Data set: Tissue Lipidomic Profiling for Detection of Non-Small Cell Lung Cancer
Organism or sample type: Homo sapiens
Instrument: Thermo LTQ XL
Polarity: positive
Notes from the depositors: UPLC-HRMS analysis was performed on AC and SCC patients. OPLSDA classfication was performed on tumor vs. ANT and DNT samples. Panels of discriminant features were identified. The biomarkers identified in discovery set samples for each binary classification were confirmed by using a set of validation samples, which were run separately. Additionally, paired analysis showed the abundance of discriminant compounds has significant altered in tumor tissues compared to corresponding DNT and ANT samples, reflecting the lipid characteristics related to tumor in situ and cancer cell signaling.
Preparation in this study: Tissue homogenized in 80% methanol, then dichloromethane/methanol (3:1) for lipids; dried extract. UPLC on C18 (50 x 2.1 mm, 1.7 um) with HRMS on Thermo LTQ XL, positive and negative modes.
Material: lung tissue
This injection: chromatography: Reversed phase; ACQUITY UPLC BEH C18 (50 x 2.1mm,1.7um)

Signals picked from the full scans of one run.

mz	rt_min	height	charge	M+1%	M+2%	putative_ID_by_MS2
719.5612	5.38	5.7e7	1	45	-
878.5645	5.38	7.0e6	1	67	-
790.5642	5.40	1.6e7	1	48	-
823.5945	5.40	5.2e6	-	-	-
536.1592	5.46	1.9e7	1	44	29
744.5448	5.48	8.2e7	1	44	14
575.4966	5.48	4.6e7	1	45	9
806.5597	5.50	5.3e8	1	54	26
747.5073	5.50	9.2e6	1	53	-
1194.8036	5.50	6.9e6	1	74	-
544.4508	5.50	6.8e6	-	-	-
848.6054	5.50	6.1e6	-	-	-
828.5415	5.50	4.7e6	-	-	-
760.5029	5.52	7.4e6	-	-	-
741.5167	5.52	4.9e6	-	-	-
786.5176	5.54	5.3e6	-	-	-
601.5120	5.56	2.0e7	1	52	-
832.5749	5.57	1.2e8	1	55	16
858.5902	5.57	4.9e7	1	50	14
764.5361	5.57	2.0e7	1	39	-
740.5138	5.57	9.8e6	-	-	-
791.5530	5.57	5.6e6	-	-	-
792.5809	5.59	3.8e7	1	53	-	PC O-38:6, C46H82NO7P [M+H]+
770.5598	5.59	2.7e7	1	39	16
750.5552	5.67	8.9e6	-	-	-
339.2848	5.70	5.5e6	-	-	-
703.5020	5.74	6.9e6	-	-	-
706.5288	5.76	5.1e8	1	43	12
703.5657	5.78	1.3e9	1	44	11
124.9981	5.84	1.0e7	-	-	-
782.5585	5.93	9.4e8	1	50	-
764.5106	5.95	1.2e7	-	-	-
862.6132	5.97	6.0e6	-	-	-
729.5801	5.99	1.8e7	1	47	-
790.5269	5.99	8.2e6	-	-	-
808.5735	6.03	2.8e8	1	53	15
748.5167	6.03	7.4e6	1	66	-
765.5152	6.05	5.5e6	-	-	-
790.5617	6.07	1.0e7	1	45	-
520.5018	6.07	4.8e6	-	-	-
732.5434	6.09	4.5e8	1	47	13
791.5299	6.13	5.2e6	-	-	-
834.5888	6.16	4.3e7	1	55	13
836.5315	6.16	2.0e7	1	57	-
758.5591	6.22	1.2e9	1	47	13
758.6297	6.27	7.8e6	-	-	-
758.5904	6.27	6.1e6	-	-	-
784.5744	6.35	4.2e8	1	49	15
700.5625	6.35	1.0e7	1	53	-
758.4880	6.37	5.4e6	-	-	-
854.5632	6.37	4.8e6	-	-	-
904.5787	6.42	4.0e7	-	-	-
551.4964	6.42	1.2e7	1	33	-
627.5264	6.46	5.2e7	1	46	14
888.5551	6.46	9.7e6	1	37	-
818.5955	6.46	9.0e6	1	70	-
705.5809	6.49	1.4e8	1	46	11
740.5117	6.49	4.0e7	1	43	-
905.5820	6.51	2.1e7	1	43	-
887.5520	6.53	1.5e7	-	-	-
690.5340	6.53	6.5e6	-	-	-
577.5115	6.57	2.6e7	1	38	-
766.5641	6.61	1.3e8	1	50	-
766.5277	6.61	4.6e7	1	37	-
720.5441	6.64	1.4e8	1	47	11
792.5802	6.71	3.4e7	1	51	-	PC O-38:6, C46H82NO7P [M+H]+
763.5212	6.71	5.1e6	-	-	-
717.5807	6.73	5.5e7	1	46	11
748.5175	6.73	4.7e7	1	59	-
880.5788	6.78	8.5e6	-	-	-
822.5892	6.78	6.5e6	1	67	-
746.5593	6.80	7.2e7	1	54	13
796.5737	6.80	6.3e7	1	54	-
692.5495	6.80	9.0e6	1	60	-
716.5127	6.82	3.0e7	1	42	-
774.5328	6.85	1.5e7	1	73	-
716.5491	6.85	1.2e7	-	-	-
886.6198	6.92	1.0e7	1	52	-
771.5892	6.94	5.5e6	-	-	-
768.5796	6.96	2.0e8	1	49	-
794.5949	6.98	2.5e8	1	50	12
742.5643	6.98	4.4e7	1	57	-
762.5175	6.98	9.2e6	-	-	-
742.5277	7.00	3.7e7	1	52	11
610.1761	7.00	2.0e7	1	58	36
729.5799	7.00	4.7e6	-	-	-
603.5266	7.01	3.3e7	-	-	-
812.5330	7.03	4.1e7	1	61	19
718.5610	7.10	2.1e7	1	50	-
838.5477	7.10	1.4e7	1	43	-
772.5741	7.13	9.5e7	1	43	13
820.6099	7.13	1.5e7	-	-	-
810.5894	7.15	2.0e8	-	-	-
834.5892	7.15	1.1e8	1	49	-
604.5300	7.15	1.4e7	1	31	-
813.5987	7.15	7.3e6	-	-	-
836.5331	7.15	4.8e6	-	-	-
860.6049	7.17	4.7e6	1	60	-
798.5874	7.19	1.1e7	1	48	-
788.5328	7.21	4.9e7	1	44	15
821.6134	7.21	1.1e7	-	-	-
811.5929	7.23	1.1e8	1	31	-
836.6033	7.23	5.1e7	1	60	-
763.5223	7.23	4.8e6	-	-	-
780.5789	7.25	1.1e7	1	49	-
776.5440	7.25	5.4e6	-	-	-
744.5798	7.27	7.8e7	1	42	11
663.4445	7.34	7.0e7	1	55	13
680.4707	7.34	3.0e7	1	41	20
838.6106	7.34	9.5e6	-	-	-
724.5175	7.38	2.5e8	1	43	10
750.5326	7.38	8.8e7	1	51	15
770.5942	7.38	5.4e7	1	51	7
719.5958	7.38	1.0e7	1	32	-
862.6198	7.40	9.9e6	1	49	-
768.5424	7.42	6.5e6	1	49	-
727.5264	7.42	4.7e6	-	-	-
538.5123	7.44	6.1e7	1	45	10
520.5020	7.44	5.5e7	1	39	9
735.5625	7.54	6.9e8	-	-	-
737.5684	7.54	3.7e7	1	17	-
734.4904	7.56	9.7e6	1	43	-
734.5594	7.60	1.6e9	-	-	-
736.5655	7.60	1.9e8	-	-	-
814.5473	7.71	1.5e7	-	-	-
760.5744	7.78	7.8e8	1	49	12
731.5958	7.78	6.6e7	1	50	18
815.5507	7.80	7.9e6	-	-	-
810.5892	7.82	3.6e8	1	53	-
700.5180	7.82	7.4e6	-	-	-
837.6075	7.84	1.0e7	-	-	-
757.6116	7.88	6.6e6	-	-	-
758.6138	7.97	5.2e6	-	-	-
836.6047	7.99	2.0e7	-	-	-
792.5430	7.99	1.1e7	1	43	-
772.5731	7.99	5.0e6	-	-	-
783.6266	8.01	9.0e6	1	67	-
840.5633	8.07	1.6e7	-	-	-
841.5666	8.16	1.1e7	-	-	-
786.5147	8.16	5.5e6	-	-	-
904.5774	8.16	5.1e6	-	-	-
727.5359	8.16	4.8e6	-	-	-
786.5899	8.19	8.8e8	-	-	-
788.5962	8.19	1.3e8	1	20	-
786.6653	8.23	6.1e6	-	-	-
787.5931	8.25	4.4e8	-	-	-
772.5737	8.25	6.4e6	-	-	-
809.6419	8.27	1.4e7	1	56	-
102.0904	8.34	4.7e6	-	-	-
796.6094	8.36	2.3e7	-	-	-
692.5129	8.36	4.9e6	-	-	-
738.5332	8.38	1.5e7	1	49	-
794.5589	8.40	1.4e7	-	-	-
718.5287	8.42	3.9e7	1	47	-
770.5503	8.46	2.6e7	-	-	-
733.6117	8.46	2.5e7	1	39	-
797.6130	8.46	9.6e6	-	-	-
627.5265	8.46	7.2e6	1	63	-
812.5342	8.46	5.5e6	-	-	-
579.5264	8.50	4.7e6	-	-	-
768.5435	8.52	2.1e8	1	49	-
720.5389	8.53	6.6e6	-	-	-
606.5457	8.55	9.5e6	-	-	-
795.5625	8.55	7.1e6	-	-	-
121.1208	8.61	1.2e7	-	-	-
605.5421	8.63	1.8e7	-	-	-
820.6104	8.63	6.4e6	-	-	-
790.5488	8.65	1.3e8	1	53	14
718.5650	8.65	1.2e8	1	46	-
540.5281	8.67	9.7e6	-	-	-
794.5948	8.69	2.5e7	1	50	-
745.5833	8.69	1.9e7	-	-	-
777.5519	8.71	1.7e7	-	-	-
812.6052	8.73	1.8e8	1	53	14
748.5752	8.73	9.0e7	1	51	13
684.1941	8.75	1.2e7	-	-	-
686.1929	8.75	6.5e6	-	-	-
744.5803	8.77	4.1e7	-	-	-
776.5486	8.77	3.0e7	-	-	-
815.6149	8.77	6.0e6	-	-	-
745.6111	8.78	1.5e7	-	-	-
746.5500	8.82	9.7e6	-	-	-
685.1946	8.82	7.2e6	-	-	-
774.5901	8.86	6.2e7	-	-	-
603.5267	8.86	6.6e6	-	-	-
744.5438	8.88	9.5e7	1	41	-
797.6441	8.90	9.6e6	1	78	-
824.6047	8.90	6.6e6	-	-	-
720.5805	8.92	2.1e8	-	-	-
775.5937	8.92	3.1e7	1	28	-
634.5323	8.92	6.6e6	-	-	-
723.5894	8.92	5.7e6	-	-	-
746.5540	8.94	7.4e6	-	-	-
746.5956	9.02	2.7e8	1	52	12
721.5839	9.02	9.8e7	1	26	-
823.6290	9.02	7.9e6	-	-	-
770.5951	9.03	1.1e7	-	-	-
829.6681	9.03	6.1e6	-	-	-
726.5323	9.03	4.7e6	-	-	-
796.6105	9.11	6.5e7	1	47	14
